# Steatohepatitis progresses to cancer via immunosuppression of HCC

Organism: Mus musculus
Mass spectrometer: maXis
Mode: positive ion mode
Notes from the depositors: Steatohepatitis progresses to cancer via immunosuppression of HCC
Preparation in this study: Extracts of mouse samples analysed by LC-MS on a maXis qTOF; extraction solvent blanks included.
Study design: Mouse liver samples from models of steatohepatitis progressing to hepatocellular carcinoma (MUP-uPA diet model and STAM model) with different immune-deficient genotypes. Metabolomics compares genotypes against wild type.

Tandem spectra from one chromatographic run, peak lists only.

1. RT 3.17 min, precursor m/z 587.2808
[305.133,100]|[306.138,16]|[229.156,9]|[201.123,8]|[585.341,7]|[136.075,7]|[585.320,7]|[584.311,6]|[219.138,5]|[309.173,5]|[584.372,5]|[180.103,5]|[303.183,5]|[527.054,4]|[120.081,4]

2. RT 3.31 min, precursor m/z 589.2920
[246.110,100]|[244.096,95]|[587.274,86]|[229.151,81]|[213.120,79]|[586.956,78]|[345.182,77]|[474.217,73]|[586.312,61]|[120.083,58]|[218.113,58]|[586.617,55]|[343.166,54]|[180.103,52]|[587.328,51]|[86.097,50]|[472.216,47]|[181.107,46]|[227.101,45]|[510.770,45]|[245.116,44]|[228.132,43]

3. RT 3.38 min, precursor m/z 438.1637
[438.164,100]|[420.151,15]|[229.154,11]|[326.208,11]|[323.102,10]|[436.232,10]|[324.227,9]|[211.140,8]|[435.225,7]|[421.160,6]|[305.086,6]|[417.141,5]|[279.103,5]|[269.190,5]|[255.112,4]|[376.162,4]|[295.102,4]|[180.099,4]|[212.152,4]|[436.274,4]|[170.111,4]|[393.292,4]

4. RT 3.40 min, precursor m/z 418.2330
[418.232,100]|[398.173,38]|[227.117,35]|[255.111,24]|[321.178,18]|[213.158,11]|[116.072,10]|[416.203,10]|[120.080,8]|[188.068,7]|[188.107,7]|[86.099,7]|[351.102,6]|[180.099,6]|[416.264,6]|[217.138,5]|[156.087,5]|[229.120,5]|[260.140,5]|[230.159,5]|[403.252,5]|[410.142,5]

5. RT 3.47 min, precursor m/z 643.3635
[333.178,100]|[334.178,14]|[236.122,11]

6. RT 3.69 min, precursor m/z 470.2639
[470.261,100]|[345.179,56]|[468.248,38]|[344.170,37]|[295.227,21]|[285.162,18]|[277.215,15]|[212.134,13]|[286.161,12]|[468.172,10]|[271.142,10]|[126.089,9]|[346.180,9]|[212.100,9]|[178.086,8]|[120.082,8]|[467.264,8]|[449.152,7]|[161.130,6]|[213.137,6]|[253.129,6]|[408.230,6]

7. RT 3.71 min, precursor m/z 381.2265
[363.213,100]|[193.120,50]|[175.111,30]|[364.219,20]|[381.224,17]|[379.174,17]|[86.096,16]|[379.208,12]|[147.113,12]|[346.208,11]|[345.200,11]|[190.125,10]|[136.082,10]|[246.143,10]|[119.087,10]|[343.118,9]|[301.153,9]|[157.099,8]|[297.219,8]|[122.109,8]|[177.130,8]|[307.171,8]

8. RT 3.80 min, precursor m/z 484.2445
[359.160,100]|[484.238,50]|[269.125,16]|[360.167,13]|[349.214,8]|[482.292,8]|[235.140,7]|[178.086,7]|[245.150,6]|[253.133,6]|[227.115,6]|[481.296,6]|[280.144,5]|[211.150,5]|[343.150,5]|[467.279,5]|[323.139,5]|[367.229,5]|[470.198,5]|[361.180,5]|[289.228,5]|[251.175,5]

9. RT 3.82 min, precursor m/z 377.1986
[277.214,100]|[295.223,53]|[189.111,44]|[99.082,28]|[163.114,26]|[296.228,25]|[278.218,22]|[277.120,20]|[375.225,18]|[81.071,18]|[179.142,18]|[155.069,17]|[173.083,16]|[161.131,15]|[363.174,15]|[191.106,14]|[262.180,14]|[339.176,13]|[145.103,12]|[209.118,12]|[287.156,11]|[374.740,11]

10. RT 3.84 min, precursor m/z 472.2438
[180.101,100]|[472.240,44]|[347.157,33]|[303.169,31]|[451.169,20]|[351.181,13]|[470.260,10]|[181.106,10]|[121.087,9]|[229.155,8]|[130.050,8]|[245.192,7]|[369.198,7]|[433.155,7]|[227.177,7]|[245.100,7]|[86.097,6]|[470.209,6]|[452.172,6]|[387.199,6]|[247.083,6]|[304.173,6]

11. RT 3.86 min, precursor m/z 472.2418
[472.239,100]|[180.101,89]|[303.168,45]|[451.168,40]|[86.098,27]|[347.159,23]|[181.105,22]|[333.178,16]|[470.280,15]|[433.153,12]|[452.173,10]|[369.196,9]|[470.229,9]|[296.223,9]|[245.107,8]|[277.208,8]|[449.141,8]|[124.076,8]|[470.037,7]|[287.112,7]|[84.049,7]|[304.167,7]

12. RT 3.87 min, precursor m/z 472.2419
[180.102,100]|[472.246,77]|[303.171,32]|[347.156,31]|[451.166,29]|[168.065,15]|[247.087,14]|[351.178,13]|[470.221,13]|[181.105,13]|[453.167,12]|[369.192,12]|[340.258,12]|[132.105,11]|[333.172,11]|[245.183,10]|[433.154,10]|[135.125,10]|[345.144,9]|[181.135,8]|[245.106,8]|[195.117,8]

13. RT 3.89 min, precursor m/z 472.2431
[180.101,100]|[472.239,61]|[347.161,39]|[303.171,38]|[451.165,37]|[168.065,10]|[348.164,10]|[124.077,10]|[229.074,9]|[304.175,9]|[211.133,9]|[181.101,8]|[369.190,8]|[469.287,8]|[189.114,8]|[86.097,7]|[470.245,6]|[340.260,6]|[130.050,6]|[245.188,6]|[345.140,6]|[349.161,6]

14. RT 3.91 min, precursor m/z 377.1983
[245.136,100]|[277.217,74]|[227.126,54]|[113.058,30]|[359.186,30]|[99.080,29]|[295.225,26]|[375.219,26]|[339.181,26]|[139.113,22]|[163.111,20]|[377.196,19]|[133.100,19]|[189.113,19]|[119.086,17]|[203.134,17]|[199.151,16]|[246.139,16]|[161.133,16]|[207.134,16]|[357.236,15]|[359.229,15]

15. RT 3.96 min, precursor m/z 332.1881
[332.184,100]|[267.171,79]|[315.164,74]|[255.164,57]|[211.110,55]|[162.051,44]|[219.135,44]|[285.182,42]|[330.334,39]|[316.160,28]|[313.180,27]|[237.146,25]|[330.112,25]|[317.169,22]|[123.080,22]|[135.082,21]|[238.143,21]|[180.066,20]|[201.126,20]|[233.129,19]|[125.096,19]|[163.149,19]

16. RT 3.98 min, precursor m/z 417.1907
[319.227,100]|[417.194,37]|[399.174,36]|[317.207,28]|[415.218,14]|[120.082,14]|[295.144,14]|[335.222,11]|[301.211,11]|[290.100,10]|[320.228,10]|[400.179,7]|[415.301,7]|[353.230,7]|[385.219,6]|[318.211,6]|[174.092,6]|[285.135,6]|[323.180,6]|[330.994,6]|[264.137,6]|[321.220,6]

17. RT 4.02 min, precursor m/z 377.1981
[277.214,100]|[295.224,61]|[209.116,37]|[245.139,31]|[227.130,29]|[191.104,24]|[163.110,22]|[173.131,21]|[116.072,21]|[151.112,20]|[81.071,19]|[375.181,16]|[228.101,16]|[259.205,16]|[179.144,15]|[161.135,15]|[189.109,14]|[375.222,14]|[137.096,12]|[278.219,12]|[282.119,12]|[260.207,11]

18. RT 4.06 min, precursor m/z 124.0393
[124.040,100]|[96.045,4]

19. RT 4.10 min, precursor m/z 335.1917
[335.190,100]|[326.153,27]|[124.075,25]|[315.162,22]|[149.100,20]|[326.660,19]|[317.207,19]|[333.196,18]|[138.093,16]|[135.118,15]|[181.080,14]|[302.157,14]|[133.104,13]|[221.093,13]|[164.070,13]|[147.084,12]|[117.072,12]|[181.102,12]|[189.176,12]|[132.098,12]|[185.072,11]|[191.107,11]

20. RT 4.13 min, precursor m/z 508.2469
[373.271,100]|[413.264,88]|[393.177,66]|[246.111,65]|[180.099,41]|[481.245,33]|[508.240,33]|[374.270,29]|[213.122,28]|[505.285,26]|[308.147,22]|[147.042,20]|[121.081,20]|[207.123,20]|[373.159,20]|[505.314,19]|[173.130,19]|[255.089,19]|[245.163,18]|[427.263,18]|[305.166,17]|[353.250,17]

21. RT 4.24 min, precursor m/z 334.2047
[334.205,100]|[221.147,39]|[257.171,36]|[317.183,27]|[332.201,26]|[297.207,22]|[121.099,17]|[119.089,16]|[193.096,16]|[222.154,16]|[269.191,15]|[190.049,14]|[97.103,14]|[135.117,13]|[208.046,12]|[315.187,12]|[211.145,12]|[240.195,12]|[223.181,11]|[299.203,11]|[332.283,11]|[99.987,11]

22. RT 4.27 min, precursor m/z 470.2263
[345.142,100]|[470.225,40]|[346.143,17]|[467.281,14]|[468.281,12]|[429.262,8]|[431.306,7]|[468.322,7]|[317.153,6]|[179.104,4]|[267.112,4]|[285.128,4]|[422.206,4]

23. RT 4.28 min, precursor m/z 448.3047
[371.260,100]|[412.289,72]|[413.301,59]|[185.131,58]|[351.176,53]|[445.266,51]|[271.206,45]|[143.087,41]|[223.148,41]|[355.277,41]|[430.309,36]|[407.272,30]|[337.257,30]|[397.307,29]|[209.127,29]|[269.190,29]|[446.260,28]|[229.159,27]|[197.102,27]|[369.217,27]|[135.119,26]|[270.183,26]

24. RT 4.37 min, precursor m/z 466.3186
[430.298,100]|[466.314,60]|[139.052,50]|[464.271,47]|[181.172,42]|[299.238,42]|[183.117,39]|[449.258,38]|[226.169,37]|[159.114,36]|[413.307,35]|[253.194,34]|[272.208,33]|[337.253,32]|[448.305,32]|[414.282,31]|[209.166,30]|[155.075,29]|[412.276,29]|[297.184,29]|[86.098,28]|[326.653,27]

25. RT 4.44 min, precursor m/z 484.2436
[359.159,100]|[484.247,35]|[271.143,16]|[331.162,15]|[481.328,14]|[371.257,14]|[360.163,11]|[369.247,11]|[152.073,10]|[180.101,8]|[464.280,8]|[332.166,7]|[330.157,7]|[469.227,6]|[341.155,5]|[166.084,5]|[258.133,5]|[358.149,5]|[482.217,5]|[211.119,5]|[161.131,5]|[213.122,5]

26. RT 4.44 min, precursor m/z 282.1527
[231.111,100]|[260.137,66]|[273.148,66]|[223.113,61]|[261.149,59]|[130.064,57]|[219.133,57]|[79.055,56]|[162.127,53]|[222.094,53]|[81.075,49]|[222.111,49]|[229.143,47]|[203.154,46]|[257.131,46]|[147.116,44]|[173.181,44]|[184.065,43]|[211.066,43]|[241.119,43]|[245.146,43]|[97.101,41]

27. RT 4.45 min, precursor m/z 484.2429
[371.258,100]|[359.159,48]|[353.246,36]|[481.325,17]|[331.164,11]|[484.241,11]|[271.143,10]|[360.163,10]|[372.257,10]|[369.236,9]|[180.100,8]|[389.265,7]|[159.118,6]|[335.240,6]|[166.081,6]|[152.071,6]|[211.149,6]|[143.083,5]|[464.285,5]|[225.162,5]|[482.336,5]|[303.175,5]

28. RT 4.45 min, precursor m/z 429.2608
[429.264,100]|[413.301,27]|[427.212,15]|[162.112,15]|[221.150,12]|[197.133,12]|[395.294,12]|[335.208,12]|[427.282,10]|[395.256,9]|[187.145,9]|[253.090,9]|[414.296,9]|[196.101,8]|[202.086,8]|[396.301,8]|[397.311,7]|[385.224,7]|[414.225,7]|[145.091,7]|[149.128,7]|[271.762,7]

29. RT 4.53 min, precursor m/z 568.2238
[545.209,100]|[527.198,50]|[411.220,38]|[429.231,34]|[447.242,29]|[543.194,16]|[528.199,16]|[393.207,15]|[546.211,13]|[509.189,11]|[373.273,11]|[547.208,11]|[412.227,10]|[465.248,10]|[355.262,9]|[445.221,7]|[427.215,7]|[430.235,6]|[529.216,6]|[525.180,6]|[563.216,5]|[374.269,4]

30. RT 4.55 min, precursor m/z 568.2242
[545.208,100]|[527.198,50]|[411.219,42]|[429.234,29]|[447.241,22]|[528.201,21]|[546.210,20]|[393.207,19]|[509.186,13]|[412.221,12]|[543.190,12]|[547.207,11]|[355.262,8]|[430.232,7]|[529.199,6]|[445.227,6]|[465.255,6]|[394.208,5]

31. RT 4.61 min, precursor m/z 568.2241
[545.208,100]|[527.198,56]|[411.220,48]|[429.228,27]|[546.214,25]|[447.240,24]|[393.208,14]|[528.201,11]|[465.248,10]|[412.229,8]|[491.176,7]|[430.232,7]|[509.186,7]|[448.241,5]|[529.199,5]|[394.210,4]

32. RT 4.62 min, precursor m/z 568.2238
[545.209,100]|[527.200,58]|[411.220,46]|[429.229,34]|[546.209,23]|[447.243,21]|[393.209,19]|[528.201,18]|[412.223,11]|[547.208,11]|[509.188,8]|[448.243,8]|[491.186,8]|[355.263,7]|[465.254,6]|[430.233,5]|[510.190,4]

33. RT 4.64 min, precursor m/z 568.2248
[545.208,100]|[527.198,63]|[411.220,38]|[429.232,33]|[447.240,26]|[546.214,23]|[393.209,21]|[528.205,13]|[430.234,12]|[509.185,9]|[412.222,9]|[448.242,8]|[394.212,8]|[373.263,8]|[529.194,7]|[465.250,7]|[547.207,7]|[355.266,5]|[491.172,4]

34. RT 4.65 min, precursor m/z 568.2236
[545.207,100]|[411.220,75]|[527.196,69]|[429.227,38]|[393.208,26]|[447.241,25]|[546.213,19]|[528.198,17]|[412.224,14]|[430.234,14]|[465.251,13]|[373.271,13]|[547.207,11]|[394.218,9]|[355.255,9]|[448.242,8]|[509.194,7]|[391.287,4]

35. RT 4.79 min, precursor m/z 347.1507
[165.091,100]|[245.081,71]|[301.145,51]|[347.152,20]|[291.091,16]|[166.094,16]|[302.148,13]|[246.087,10]|[301.056,9]|[329.217,8]|[221.154,7]|[211.095,6]|[211.122,5]|[189.163,5]|[285.193,5]|[323.036,5]|[327.169,5]|[301.080,5]|[247.068,4]|[281.233,4]|[173.111,4]|[241.038,4]

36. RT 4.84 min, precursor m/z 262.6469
[261.132,100]|[240.116,89]|[224.124,81]|[215.116,77]|[206.113,71]|[251.136,66]|[233.129,50]|[203.099,50]|[250.123,45]|[197.109,44]|[214.111,33]|[187.095,30]|[242.139,30]|[254.138,30]|[241.135,28]|[159.064,27]|[170.076,27]|[196.802,27]|[219.139,26]|[215.030,26]|[259.144,26]|[172.125,25]

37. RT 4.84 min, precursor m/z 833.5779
[371.257,100]|[353.245,80]|[425.290,48]|[389.269,46]|[373.271,35]|[372.256,23]|[354.247,20]|[426.294,20]|[407.281,18]|[355.261,15]|[405.261,12]|[387.248,12]|[390.269,12]|[351.231,9]|[431.277,9]|[199.144,9]|[369.240,9]|[427.232,8]|[245.154,8]|[374.273,8]|[423.269,7]|[429.260,6]

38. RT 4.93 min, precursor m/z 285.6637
[224.123,100]|[260.148,66]|[272.153,53]|[242.136,49]|[251.143,39]|[215.119,36]|[233.127,21]|[234.136,16]|[206.115,15]|[261.143,15]|[263.149,13]|[274.157,13]|[196.094,12]|[221.069,12]|[177.084,12]|[236.135,11]|[197.109,10]|[187.096,10]|[245.136,10]|[269.109,10]|[109.101,9]|[81.072,9]

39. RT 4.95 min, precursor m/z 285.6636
[224.124,100]|[260.144,48]|[251.138,43]|[272.153,42]|[233.127,38]|[215.121,25]|[274.154,17]|[263.151,15]|[242.134,13]|[283.161,12]|[206.114,10]|[197.115,9]|[252.138,8]|[262.844,7]|[251.090,7]|[200.109,7]|[81.072,5]|[203.098,5]|[202.112,5]|[218.122,5]|[269.103,4]|[133.104,4]

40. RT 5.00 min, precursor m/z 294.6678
[113.964,100]|[223.107,42]|[214.099,40]|[235.115,37]|[133.099,33]|[159.120,26]|[154.991,22]|[185.133,21]|[273.140,21]|[196.078,19]|[166.999,18]|[161.026,17]|[153.003,16]|[224.108,16]|[277.210,16]|[197.015,16]|[135.115,15]|[163.114,15]|[269.100,15]|[281.154,15]|[244.117,15]|[107.085,14]

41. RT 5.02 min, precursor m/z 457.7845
[456.241,100]|[362.230,68]|[408.237,24]|[363.233,23]|[438.239,15]|[355.255,13]|[344.225,11]|[288.199,10]|[410.253,10]|[247.173,9]|[373.273,9]|[428.205,8]|[455.236,8]|[146.104,7]|[455.281,7]|[173.133,7]|[411.250,6]|[455.194,6]|[272.180,5]|[427.253,5]|[148.117,5]|[370.447,5]

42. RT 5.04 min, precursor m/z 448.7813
[355.262,100]|[373.272,69]|[353.246,60]|[389.267,57]|[447.243,55]|[411.220,51]|[409.247,40]|[356.267,40]|[418.261,35]|[429.231,34]|[335.235,32]|[437.270,31]|[159.118,30]|[337.250,30]|[427.213,29]|[445.224,29]|[419.260,28]|[413.296,27]|[436.760,24]|[427.265,24]|[273.220,23]|[409.746,23]

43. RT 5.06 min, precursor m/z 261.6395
[241.126,100]|[250.132,67]|[232.121,65]|[223.118,40]|[191.096,15]|[259.135,10]|[131.085,9]|[228.795,8]|[200.097,8]|[214.114,7]|[202.114,7]|[219.070,6]|[187.153,6]|[245.088,6]|[228.081,6]|[170.075,5]|[197.032,5]|[233.129,5]|[169.089,5]|[201.798,5]|[205.106,5]|[115.034,5]

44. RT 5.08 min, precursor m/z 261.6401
[241.126,100]|[232.121,76]|[214.112,36]|[223.117,30]|[250.131,28]|[119.089,11]|[147.118,8]|[211.144,7]|[178.089,6]|[199.061,6]|[258.025,6]|[259.142,6]|[182.094,6]|[187.087,5]|[189.031,5]|[179.140,5]|[183.115,5]|[194.115,5]|[204.087,5]|[246.136,5]|[240.120,5]|[254.071,5]

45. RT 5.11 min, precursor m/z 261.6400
[241.125,100]|[232.122,93]|[250.133,73]|[223.115,54]|[214.110,37]|[185.085,20]|[182.097,12]|[199.064,11]|[217.072,11]|[231.090,10]|[146.107,10]|[144.092,9]|[227.042,9]|[175.087,9]|[217.166,9]|[101.065,8]|[253.126,8]|[119.089,7]|[187.145,7]|[225.176,7]|[259.135,7]|[91.057,7]

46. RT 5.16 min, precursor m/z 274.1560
[233.131,100]|[224.126,60]|[215.119,49]|[263.151,38]|[272.154,36]|[206.113,25]|[256.158,21]|[260.135,19]|[196.145,17]|[195.134,16]|[195.153,15]|[251.131,15]|[170.079,15]|[271.125,15]|[120.046,14]|[188.100,14]|[257.217,13]|[195.096,13]|[227.126,13]|[196.096,12]|[239.108,12]|[145.103,12]

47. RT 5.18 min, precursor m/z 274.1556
[233.126,100]|[215.118,74]|[263.150,66]|[224.127,63]|[272.161,62]|[242.128,51]|[206.120,39]|[199.146,37]|[245.134,35]|[180.083,27]|[250.138,27]|[196.140,26]|[150.058,25]|[261.145,25]|[144.063,24]|[254.142,24]|[174.080,24]|[237.057,24]|[211.086,23]|[239.813,22]|[133.103,21]|[158.074,21]

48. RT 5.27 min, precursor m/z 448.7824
[446.277,100]|[447.244,90]|[437.273,47]|[429.229,39]|[419.266,33]|[355.263,32]|[356.263,21]|[437.775,19]|[195.138,19]|[446.787,17]|[436.263,16]|[411.225,15]|[428.272,14]|[169.097,14]|[159.113,13]|[391.283,13]|[438.275,13]|[353.249,12]|[133.100,12]|[419.759,11]|[445.226,11]|[427.256,11]

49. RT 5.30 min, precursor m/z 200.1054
[200.104,100]|[160.967,10]|[157.067,9]|[197.135,9]|[185.117,8]|[97.994,6]|[97.101,6]|[185.080,6]|[121.101,5]

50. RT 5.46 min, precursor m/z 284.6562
[232.123,100]|[241.125,98]|[253.134,93]|[223.115,93]|[262.141,55]|[250.129,42]|[214.113,38]|[205.107,29]|[210.109,27]|[274.161,24]|[233.127,23]|[133.100,19]|[259.137,19]|[83.085,19]|[271.148,18]|[263.147,18]|[156.979,15]|[221.084,14]|[228.139,14]|[261.854,14]|[258.287,13]|[182.096,12]

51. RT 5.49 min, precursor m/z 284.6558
[241.127,100]|[232.123,63]|[223.116,53]|[224.120,42]|[249.187,31]|[262.144,30]|[267.139,29]|[135.119,27]|[224.193,27]|[188.073,27]|[242.140,25]|[119.050,24]|[251.142,24]|[253.136,23]|[233.120,22]|[187.062,22]|[227.182,22]|[252.837,22]|[197.098,21]|[181.101,20]|[183.114,20]|[201.056,20]

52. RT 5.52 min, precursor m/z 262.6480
[224.124,100]|[233.129,76]|[242.135,67]|[215.121,38]|[254.145,26]|[206.111,15]|[251.135,13]|[183.084,12]|[131.082,11]|[169.072,10]|[119.089,10]|[241.125,9]|[183.173,9]|[196.095,8]|[95.089,8]|[199.146,8]|[254.036,8]|[170.071,7]|[205.102,7]|[219.100,7]|[221.066,7]|[81.074,6]

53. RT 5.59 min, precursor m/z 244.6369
[242.134,100]|[233.129,68]|[224.124,58]|[215.120,11]|[170.078,5]|[143.086,5]|[145.100,5]|[81.071,4]|[206.113,4]

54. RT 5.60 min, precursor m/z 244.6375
[242.134,100]|[233.129,64]|[224.124,30]|[215.122,12]|[190.092,5]|[199.145,4]

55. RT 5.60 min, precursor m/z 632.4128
[355.261,100]|[632.413,65]|[465.252,64]|[447.238,32]|[373.272,31]|[356.267,26]|[429.236,22]|[623.412,20]|[466.256,16]|[483.259,12]|[623.909,10]|[448.244,10]|[411.215,9]|[374.274,9]|[245.151,8]|[428.266,8]|[337.253,8]|[614.902,8]|[484.267,7]|[430.232,6]|[437.273,5]|[605.393,5]

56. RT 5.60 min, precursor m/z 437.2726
[355.264,100]|[373.270,42]|[400.234,28]|[359.143,23]|[356.271,21]|[427.197,19]|[409.174,18]|[410.196,17]|[391.252,16]|[419.237,16]|[93.068,15]|[353.191,15]|[435.268,15]|[183.116,15]|[412.720,14]|[147.119,13]|[418.243,12]|[171.120,12]|[335.182,11]|[336.198,11]|[400.191,11]|[435.217,11]

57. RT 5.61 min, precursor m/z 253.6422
[242.134,100]|[233.129,57]|[251.137,40]|[224.126,29]|[205.100,20]|[225.122,17]|[151.099,15]|[238.095,14]|[137.101,13]|[194.077,13]|[234.135,13]|[220.101,12]|[197.064,11]|[229.039,11]|[252.132,11]|[154.964,11]|[243.138,11]|[250.122,11]|[129.064,11]|[196.141,11]|[215.119,11]|[235.060,11]

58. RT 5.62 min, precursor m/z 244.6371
[242.134,100]|[233.129,54]|[224.125,44]|[215.121,14]|[169.069,5]|[185.132,4]|[242.287,4]

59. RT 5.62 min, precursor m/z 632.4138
[355.262,100]|[465.252,57]|[632.413,56]|[447.240,36]|[356.264,27]|[466.255,21]|[429.232,19]|[373.274,18]|[411.217,17]|[623.406,16]|[483.259,15]|[393.207,13]|[374.275,11]|[623.911,11]|[412.223,9]|[213.163,8]|[428.262,8]|[199.146,7]|[614.410,7]|[273.186,6]|[245.149,6]|[247.167,6]

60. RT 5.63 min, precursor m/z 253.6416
[242.134,100]|[233.128,47]|[224.122,35]|[245.140,32]|[236.905,15]|[251.138,15]|[234.117,13]|[215.124,13]|[232.119,12]|[232.200,12]|[81.047,11]|[207.098,11]|[229.132,11]|[243.140,11]|[190.090,10]|[196.048,10]|[155.031,9]|[186.135,9]|[169.075,9]|[193.159,9]|[172.974,9]|[137.095,9]
